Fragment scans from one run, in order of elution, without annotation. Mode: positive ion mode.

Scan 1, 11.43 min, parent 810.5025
strong (>30%): 133.086 177.110 247.207 291.233
medium (5-30%): 121.065 133.063 147.079 151.097 165.092 175.098 178.115 191.107 193.128 209.118 215.101 221.136 245.187 248.213 255.157 267.124 273.228 274.240 284.177 293.234 309.181 317.247 333.252 335.258 383.318 391.288 398.897 423.244 437.189 461.367 793.528 794.536

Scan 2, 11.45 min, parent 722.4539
strong (>30%): 133.089 247.204 291.232 292.236
medium (5-30%): 117.112 121.064 137.059 147.081 149.101 159.142 165.093 175.103 177.114 191.110 193.118 197.079 209.112 223.152 245.192 248.209 261.231 265.167 273.219 309.185 313.128 317.243 335.256 343.216 381.239 411.247 530.371 579.339 661.468 668.015 705.490 706.482

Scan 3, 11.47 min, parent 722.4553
strong (>30%): 133.084 177.112 247.207 291.231 292.233
medium (5-30%): 111.079 121.065 123.041 132.083 134.091 147.082 149.095 178.113 191.108 209.117 221.138 224.063 237.141 239.235 248.209 289.214 301.105 317.243 321.234 335.257 351.056 383.201 392.310 406.322 579.272 661.448 705.483 706.479 719.484 720.505 720.540

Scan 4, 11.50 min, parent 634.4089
strong (>30%): 121.066 133.085 247.204 291.229
medium (5-30%): 135.083 145.033 147.078 149.094 161.138 163.115 165.092 166.095 177.110 191.108 194.127 207.143 208.133 210.116 220.179 221.136 248.212 273.221 291.196 292.231 319.220 321.244 323.140 337.233 351.054 371.259 403.273 491.286 529.371 617.429 618.081 618.433

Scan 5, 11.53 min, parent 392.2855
strong (>30%): 130.078 140.089 154.022 225.037 236.157 250.174 251.176 254.112 263.181 277.082 287.087 293.019 301.244 315.272 332.161 333.240 347.260 348.161 350.147 373.204 375.244 390.287

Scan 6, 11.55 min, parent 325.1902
strong (>30%): 97.103 146.098 191.068 209.116 218.123 219.148 241.176 242.048 253.105 267.055 267.118 268.985 275.184 277.115 279.168 281.169 323.190 323.233

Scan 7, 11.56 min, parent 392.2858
strong (>30%): 96.088 123.041 125.059 137.099 144.106 147.094 149.136 157.017 211.203 215.137 219.130 227.032 236.162 253.090 257.156 260.158 265.014 268.104 269.165 291.156 312.128 329.248 333.114 333.175 333.250 390.311

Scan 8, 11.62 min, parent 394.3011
strong (>30%): 98.096 99.046 109.105 146.981 147.114 161.090 163.107 175.071 177.086 182.084 184.119 195.172 196.069 203.057 209.078 209.150 224.121 234.105 291.172 295.148 297.241 310.119 327.130 335.141 336.232 349.216 351.138 352.397 355.044 392.322

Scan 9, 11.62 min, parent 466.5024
strong (>30%): 223.066 225.046 226.041 227.023 299.065 300.067 301.058 464.303
medium (5-30%): 109.104 115.076 123.040 149.048 149.131 162.132 168.052 172.021 173.099 175.109 198.126 211.026 224.064 228.042 229.021 242.281 281.051 282.056 284.043 286.007 286.995 295.156 356.068 389.229 405.190 411.155 427.041 463.299

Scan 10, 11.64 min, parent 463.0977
strong (>30%): 223.063 225.043 299.062
medium (5-30%): 167.057 207.035 226.045 227.034 228.019 281.052 283.029 285.008 300.062 301.061 303.023 359.035 418.192
weak (<5%): 211.026 245.037 286.008

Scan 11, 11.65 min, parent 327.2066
strong (>30%): 325.213

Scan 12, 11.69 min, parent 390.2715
strong (>30%): 136.046 137.041 140.953 149.023 153.058 159.112 165.094 185.061 252.150 262.071 333.197 387.248
medium (5-30%): 111.048 135.117 173.096 177.092 197.121 207.173 208.132 212.116 229.153 251.173 263.078 283.100 292.024 302.118 310.232 325.802 339.197 363.300 367.932 374.128 375.304 388.205

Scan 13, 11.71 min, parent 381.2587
strong (>30%): 234.113 291.169 336.228
medium (5-30%): 112.075 112.119 122.069 126.090 128.106 149.021 164.105 169.050 172.980 178.126 180.101 182.124 193.132 194.082 206.119 206.138 213.134 214.102 225.157 233.114 236.093 249.110 260.193 263.140 265.095 265.150 292.169 309.199 318.221 337.230 338.239 351.160 361.194

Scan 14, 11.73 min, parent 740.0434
strong (>30%): 141.051 185.080 202.079 242.136 390.297
medium (5-30%): 112.048 123.039 131.073 137.097 141.094 155.068 164.006 181.084 223.075 247.113 251.133 268.992 270.091 273.110 310.242 335.298 344.987 345.010 345.242 346.010 378.314 391.303 395.303 438.191 459.265 499.109 576.498 720.228 737.332 737.499 738.483

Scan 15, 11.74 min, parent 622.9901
strong (>30%): 475.992 477.988 540.004 558.013
medium (5-30%): 168.002 287.947 289.943 329.954 331.953 351.961 391.970 393.969 413.977 415.971 455.985 457.991 478.994 541.018
weak (<5%): 290.930 311.945 319.221 352.947 353.955 411.988 476.998

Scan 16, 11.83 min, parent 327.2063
strong (>30%): 213.070 280.148 282.175 325.211
medium (5-30%): 109.068 120.089 133.103 135.085 147.081 165.164 168.063 173.063 184.201 197.125 201.101 219.174 222.034 223.138 227.011 268.121 269.099 285.299 324.147

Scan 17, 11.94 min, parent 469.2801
strong (>30%): 137.134 140.069 173.081 174.079 180.137 182.091 191.102 192.989 209.074 225.073 261.217 280.118 281.156 282.278 291.142 294.219 303.256 325.027 330.105 337.161 350.193 368.195 374.668 399.305 403.270 413.258 425.215 426.178 428.237 466.335 466.532 467.260 467.527

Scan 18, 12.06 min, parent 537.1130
strong (>30%): 282.277
medium (5-30%): 281.298 283.281 285.009 299.310
weak (<5%): 109.102

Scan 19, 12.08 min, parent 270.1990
strong (>30%): 167.118 168.100 207.147 225.160
medium (5-30%): 98.059 100.077 123.106 140.108 169.092 187.110 196.091 208.151 224.130 225.126 226.144 226.160 231.138
weak (<5%): 107.086 108.068 122.096 143.115 145.099 176.063

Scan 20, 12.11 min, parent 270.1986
strong (>30%): 168.102 225.159
medium (5-30%): 126.091 140.105 167.072 167.115 169.081 169.102 171.123 207.150 224.126 226.161
weak (<5%): 154.089 195.140 227.147 236.103

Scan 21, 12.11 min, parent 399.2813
strong (>30%): 336.228
medium (5-30%): 107.128 109.052 112.075 124.038 133.101 139.070 150.088 183.103 193.169 197.079 199.113 207.094 208.124 209.094 210.070 211.094 240.116 251.135 265.143 274.134 277.139 292.174 299.166 325.150 336.313 337.227 338.211 341.111 343.222 344.234 352.189 366.335 397.293 397.337

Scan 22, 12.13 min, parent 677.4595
strong (>30%): 407.137 435.281 590.475 591.482 659.493 675.259 675.330 675.496
medium (5-30%): 164.995 193.089 209.076 279.087 291.235 308.122 308.148 308.262 321.203 321.235 327.148 349.115 351.278 367.181 381.295 384.245 417.277 436.288 447.084 495.258 543.330 551.326 572.477 591.267 592.479 607.385 615.590 660.492

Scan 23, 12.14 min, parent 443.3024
strong (>30%): 121.062 123.082 130.975 137.057 147.117 151.112 151.150 155.067 161.135 176.070 181.117 197.079 213.108 223.133 227.125 234.159 253.098 253.145 264.172 270.235 282.321 287.159 295.149 298.174 311.143 312.180 315.152 329.148 351.175 357.236 376.314 377.330 380.227 395.414 404.254 423.304

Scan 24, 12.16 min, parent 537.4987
strong (>30%): 282.278
medium (5-30%): 281.299 283.284 284.281 299.306 300.308

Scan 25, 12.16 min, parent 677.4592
strong (>30%): 376.319 435.285 590.472 675.263
medium (5-30%): 110.011 111.078 123.049 124.093 129.042 181.082 182.201 195.097 197.081 231.127 239.128 349.194 367.252 377.322 407.141 414.289 421.342 430.209 431.377 436.285 495.269 591.275 591.472 591.523 592.483 659.490 660.501 674.366 675.408 675.457 675.487 675.577

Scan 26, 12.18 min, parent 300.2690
strong (>30%): 282.280 283.264
medium (5-30%): 95.082 97.098 107.088 119.083 135.115 146.098 147.084 150.140 151.077 153.093 158.188 167.017 175.106 175.141 179.109 187.109 192.112 200.088 212.230 223.140 235.163 240.124 242.095 267.134 268.001 281.210 283.038 283.232 284.023 284.270 298.206 298.346

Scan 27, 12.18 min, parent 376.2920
strong (>30%): 374.300
medium (5-30%): 100.047 107.085 109.063 113.057 123.118 145.032 163.142 171.064 172.040 179.067 181.085 185.083 203.186 210.110 212.002 222.042 237.134 255.230 265.100 270.081 274.215 279.201 282.216 289.134 291.185 304.150 304.304 317.211 318.017 319.219 331.187 331.222 339.177 374.236

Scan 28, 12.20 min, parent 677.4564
strong (>30%): 128.032 376.317 377.317 435.282 436.286 590.465 591.480 675.484
medium (5-30%): 145.062 190.946 207.103 281.269 295.285 330.261 348.255 348.285 353.230 359.249 374.303 375.315 379.135 399.249 414.262 417.271 432.239 433.327 433.899 437.288 459.429 495.274 514.433 545.477 559.520 615.588 659.501 660.492

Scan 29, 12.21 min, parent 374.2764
strong (>30%): 109.064 111.081 113.062 139.114 187.097 191.070 197.071 197.117 203.103 205.195 233.226 236.233 242.223 243.143 247.032 249.077 253.088 277.284 278.023 291.184 295.050 299.161 317.158 328.260 371.272

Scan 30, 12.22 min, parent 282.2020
strong (>30%): 134.095
medium (5-30%): 135.099 210.128 211.134 235.112 238.111
weak (<5%): 197.084 202.029

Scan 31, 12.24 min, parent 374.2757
strong (>30%): 109.067 125.053 164.105 203.102 211.015 227.018 228.999 250.251 261.145 274.073 274.121 277.032 281.163 293.171 303.992 312.194 315.293 328.128 349.176

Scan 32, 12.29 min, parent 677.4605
strong (>30%): 435.282 559.518 590.471 591.473 659.492 675.502
medium (5-30%): 128.032 167.092 211.100 216.138 255.046 280.270 281.137 281.264 284.243 287.165 291.226 299.270 308.257 333.274 348.251 359.236 367.207 417.273 433.259 436.281 495.271 519.336 551.325 592.488 607.397 615.503 618.347 639.538 660.494 674.352

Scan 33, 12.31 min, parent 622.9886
strong (>30%): 475.990 477.990 540.007 558.016
medium (5-30%): 139.075 287.942 289.954 291.938 292.926 310.306 311.950 331.959 339.141 351.962 353.960 371.972 373.969 393.973 396.946 413.972 415.968 455.982 457.989 478.986 541.009 559.021 560.032
weak (<5%): 127.987 219.131 269.941 274.935 560.532 620.336

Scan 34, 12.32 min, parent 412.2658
strong (>30%): 376.318
medium (5-30%): 377.322
weak (<5%): 378.325

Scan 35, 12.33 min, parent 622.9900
strong (>30%): 477.987 540.006 558.009
medium (5-30%): 167.999 197.082 248.972 287.943 288.988 289.943 290.925 331.951 351.960 352.942 353.950 393.968 413.977 415.976 455.982 475.988 541.004 542.014 559.021 560.515 621.416
weak (<5%): 133.062 164.948 196.073 309.955 317.347 354.942 412.965 476.986 478.983 479.260 619.445 621.363

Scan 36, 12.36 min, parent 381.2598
strong (>30%): 180.103 234.110 291.170 336.229
medium (5-30%): 112.075 123.078 124.077 126.105 133.065 145.030 149.064 150.090 152.143 163.097 166.093 167.088 171.118 173.212 178.094 178.120 193.088 197.076 225.069 225.159 226.103 249.914 264.181 279.169 292.168 306.218 334.365 337.226 365.308 379.125 379.188 379.278

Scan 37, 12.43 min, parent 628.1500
strong (>30%): 223.064 225.043 285.010 299.061 355.069 356.070 359.028
medium (5-30%): 167.056 224.065 226.044 266.998 268.978 281.051 286.010 300.061 301.061 303.020 357.068 360.028 361.025 371.101 372.103 373.083 429.088
weak (<5%): 227.027 287.008 297.080 341.019 374.082 430.090

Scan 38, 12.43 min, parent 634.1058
strong (>30%): 223.065 224.064 225.061 226.043 227.039 287.004 299.064 301.061 302.061 355.068 356.070 357.068 358.071
medium (5-30%): 167.055 168.056 207.034 268.994 285.008 286.008 288.007 289.003 300.063 303.018 303.061 304.022 359.030 359.065 360.026 361.031 362.024 363.025 373.102 374.100 375.100 432.082 447.126

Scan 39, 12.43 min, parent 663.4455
strong (>30%): 123.113 136.062 179.067 311.295 405.259 421.259 439.206 576.467 577.472 645.479 646.477 661.449 661.493
medium (5-30%): 141.971 146.058 207.093 208.888 209.106 235.123 247.066 249.112 287.148 292.953 295.238 311.156 324.681 327.176 334.243 374.309 422.282 443.390 517.241 545.302 551.327 613.467 624.460

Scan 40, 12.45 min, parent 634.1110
strong (>30%): 223.063 224.065 225.042 227.039 299.065 300.060 301.058 355.069 357.068 358.067 359.067 361.025
medium (5-30%): 167.056 226.053 228.041 243.072 268.002 268.995 270.998 281.050 285.041 286.011 287.006 288.004 289.003 302.062 303.024 303.051 356.070 360.023 362.029 374.097 430.092 431.079 432.099 480.250

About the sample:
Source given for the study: Colostethus panamansis
Acquired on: maXis
Sample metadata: setting: dorsal skin; medium: R2A broth; extract: ethyl acetate
Data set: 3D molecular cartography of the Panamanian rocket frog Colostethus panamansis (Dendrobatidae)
